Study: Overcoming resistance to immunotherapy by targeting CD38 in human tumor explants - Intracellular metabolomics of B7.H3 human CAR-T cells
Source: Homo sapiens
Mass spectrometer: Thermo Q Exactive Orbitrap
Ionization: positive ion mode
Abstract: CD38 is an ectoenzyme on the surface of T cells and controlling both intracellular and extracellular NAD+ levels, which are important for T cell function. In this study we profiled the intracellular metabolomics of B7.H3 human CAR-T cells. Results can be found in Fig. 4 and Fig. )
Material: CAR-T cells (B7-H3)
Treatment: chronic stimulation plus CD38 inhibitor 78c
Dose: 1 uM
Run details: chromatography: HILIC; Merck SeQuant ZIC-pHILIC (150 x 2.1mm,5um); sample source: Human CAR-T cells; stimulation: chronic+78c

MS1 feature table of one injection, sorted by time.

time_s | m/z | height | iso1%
194 | 235.069 | 3.8e5 | -
194 | 261.061 | 2.8e5 | -
195 | 119.082 | 2.1e6 | -
195 | 151.098 | 1.9e6 | -
195 | 125.082 | 1.7e6 | -
195 | 163.098 | 1.6e6 | -
195 | 193.109 | 1.3e6 | -
195 | 148.087 | 1.0e6 | -
195 | 128.082 | 1.0e6 | -
195 | 175.098 | 9.7e5 | -
195 | 181.109 | 9.7e5 | -
195 | 123.067 | 7.6e5 | -
195 | 142.098 | 7.2e5 | -
195 | 141.076 | 6.5e5 | -
195 | 257.114 | 6.4e5 | -
195 | 246.135 | 6.2e5 | -
195 | 130.098 | 5.3e5 | -
195 | 144.077 | 4.6e5 | -
195 | 160.087 | 4.4e5 | -
195 | 192.124 | 4.2e5 | -
195 | 256.130 | 4.1e5 | -
195 | 192.114 | 2.5e5 | -
197 | 248.077 | 6.0e5 | -
197 | 253.129 | 3.2e5 | -
199 | 172.061 | 2.2e6 | 10
199 | 117.066 | 1.6e6 | -
199 | 145.098 | 1.6e6 | -
199 | 179.093 | 1.5e6 | -
199 | 156.077 | 1.2e6 | -
199 | 155.093 | 1.2e6 | -
199 | 139.098 | 1.1e6 | -
199 | 115.087 | 1.1e6 | -
199 | 164.094 | 9.5e5 | -
199 | 102.066 | 8.9e5 | -
199 | 144.113 | 8.7e5 | -
199 | 168.113 | 8.7e5 | -
199 | 220.120 | 8.7e5 | -
199 | 87.055 | 8.6e5 | -
199 | 169.109 | 8.2e5 | -
199 | 178.109 | 7.8e5 | -
199 | 197.104 | 6.7e5 | -
199 | 217.120 | 6.4e5 | -
199 | 208.120 | 6.2e5 | -
199 | 89.071 | 6.1e5 | -
199 | 183.088 | 6.0e5 | -
199 | 223.119 | 5.6e5 | -
199 | 173.056 | 3.2e5 | -
199 | 233.104 | 2.4e5 | -
199 | 120.056 | 2.4e5 | -
200 | 196.108 | 1.2e6 | -
200 | 230.066 | 4.1e5 | -
200 | 303.071 | 3.1e5 | -
201 | 214.119 | 3.3e5 | -
201 | 259.093 | 2.7e5 | -
201 | 226.071 | 2.4e5 | -
202 | 289.123 | 5.7e5 | -
202 | 166.156 | 3.2e5 | -
203 | 185.056 | 5.7e5 | -
203 | 212.056 | 4.6e5 | -
203 | 325.103 | 3.0e5 | -
204 | 336.119 | 4.4e5 | -
204 | 260.077 | 4.1e5 | -
206 | 205.082 | 1.3e6 | -
206 | 187.108 | 8.7e5 | -
206 | 217.071 | 4.6e5 | -
206 | 474.190 | 3.8e5 | -
206 | 330.083 | 2.5e5 | -
207 | 255.034 | 4.3e5 | -
207 | 271.064 | 4.1e5 | -
208 | 301.103 | 2.2e6 | -
208 | 119.082 | 1.5e6 | -
208 | 430.100 | 7.0e5 | -
208 | 325.130 | 6.4e5 | -
208 | 230.115 | 5.2e5 | -
208 | 429.103 | 4.4e5 | -
208 | 255.098 | 4.3e5 | -
208 | 309.099 | 3.0e5 | -
208 | 254.160 | 2.9e5 | -
209 | 272.061 | 1.6e6 | -
209 | 239.067 | 1.5e6 | 13
209 | 343.131 | 1.0e6 | -
209 | 277.016 | 6.7e5 | -
209 | 287.124 | 3.3e5 | -
209 | 275.088 | 2.6e5 | -
209 | 256.082 | 2.4e5 | -
209 | 787.603 | 2.4e5 | -
210 | 254.064 | 5.1e5 | -
210 | 128.034 | 2.4e5 | -
210 | 200.165 | 2.3e5 | -
211 | 88.076 | 1.8e6 | -
211 | 274.092 | 7.4e5 | -
211 | 245.077 | 5.2e5 | -
211 | 244.079 | 4.0e5 | -
211 | 295.054 | 2.7e5 | -
213 | 109.076 | 2.2e6 | -
213 | 144.066 | 1.6e6 | -
213 | 207.074 | 1.5e6 | -
213 | 242.285 | 9.3e5 | 20
213 | 289.103 | 7.6e5 | -
213 | 314.135 | 5.2e5 | -
213 | 242.114 | 5.0e5 | -
213 | 342.140 | 4.3e5 | -
213 | 186.090 | 3.3e5 | -
214 | 137.082 | 2.1e6 | -
214 | 151.098 | 1.9e6 | -
214 | 207.124 | 1.7e6 | -
214 | 179.093 | 1.3e6 | -
214 | 193.109 | 1.2e6 | -
214 | 123.067 | 1.0e6 | -
214 | 150.067 | 1.0e6 | -
214 | 142.050 | 9.2e5 | -
214 | 202.109 | 8.6e5 | -
214 | 220.120 | 8.4e5 | -
214 | 150.103 | 8.3e5 | -
214 | 165.078 | 8.2e5 | -
214 | 155.093 | 8.0e5 | -
214 | 181.109 | 8.0e5 | -
214 | 229.119 | 7.7e5 | -
214 | 164.093 | 7.6e5 | -
214 | 128.082 | 7.5e5 | -
214 | 217.120 | 6.8e5 | -
214 | 191.093 | 6.6e5 | -
214 | 178.109 | 6.6e5 | -
214 | 176.093 | 5.8e5 | -
214 | 206.104 | 5.6e5 | -
214 | 234.135 | 5.3e5 | -
214 | 141.077 | 5.2e5 | -
214 | 204.125 | 4.7e5 | -
214 | 310.104 | 4.5e5 | -
214 | 206.066 | 3.9e5 | -
214 | 128.144 | 3.8e5 | -
214 | 214.109 | 3.3e5 | -
214 | 183.125 | 3.0e5 | -
214 | 174.103 | 2.9e5 | -
214 | 363.130 | 2.7e5 | -
214 | 202.091 | 2.3e5 | -
215 | 128.071 | 1.0e6 | -
215 | 145.097 | 6.0e5 | -
215 | 117.066 | 5.4e5 | -
215 | 121.035 | 3.4e5 | -
215 | 89.071 | 3.1e5 | -
215 | 158.093 | 2.9e5 | -
215 | 120.068 | 2.8e5 | -
215 | 110.060 | 2.7e5 | -
215 | 144.077 | 2.5e5 | -
216 | 119.082 | 2.0e6 | -
216 | 127.050 | 1.1e6 | -
216 | 128.118 | 8.6e5 | -
216 | 87.092 | 6.9e5 | -
216 | 273.072 | 5.9e5 | -
216 | 256.093 | 4.0e5 | -
216 | 84.056 | 3.2e5 | -
217 | 261.049 | 6.7e5 | -
217 | 113.075 | 3.3e5 | -
218 | 182.045 | 1.2e6 | -
218 | 169.050 | 1.1e6 | -
218 | 227.055 | 6.8e5 | -
218 | 359.109 | 5.4e5 | -
218 | 114.068 | 3.8e5 | -
218 | 103.050 | 3.6e5 | -
218 | 224.053 | 3.4e5 | -
218 | 302.107 | 3.4e5 | -
218 | 290.269 | 2.3e5 | -
220 | 138.019 | 7.3e5 | -
220 | 93.045 | 2.8e5 | -
221 | 232.155 | 2.1e6 | 14
221 | 116.046 | 7.3e5 | -
221 | 73.040 | 4.9e5 | -
221 | 233.077 | 3.8e5 | -
221 | 140.048 | 3.8e5 | -
221 | 215.055 | 3.7e5 | -
222 | 153.066 | 2.0e6 | -
222 | 165.066 | 1.6e6 | -
222 | 118.123 | 1.1e6 | -
222 | 177.066 | 9.9e5 | -
222 | 122.037 | 5.8e5 | -
222 | 152.071 | 5.0e5 | -
222 | 166.050 | 3.8e5 | -
222 | 229.155 | 3.7e5 | -
223 | 121.044 | 5.7e5 | -
224 | 179.093 | 1.2e6 | -
224 | 165.078 | 7.9e5 | -
224 | 117.066 | 6.2e5 | -
225 | 271.075 | 2.8e5 | -
227 | 111.056 | 1.8e6 | -
227 | 126.055 | 1.5e6 | -
227 | 322.104 | 6.7e5 | 23
227 | 196.080 | 5.4e5 | -
227 | 235.008 | 5.1e5 | -
227 | 150.055 | 4.9e5 | -
227 | 116.071 | 3.8e5 | -
227 | 115.039 | 2.6e5 | -
228 | 137.071 | 1.6e6 | -
228 | 103.087 | 1.4e6 | -
228 | 269.047 | 5.7e5 | -
228 | 113.024 | 4.6e5 | -
229 | 99.055 | 2.0e6 | -
229 | 75.055 | 7.2e5 | -
229 | 102.066 | 7.1e5 | -
229 | 247.144 | 3.9e5 | -
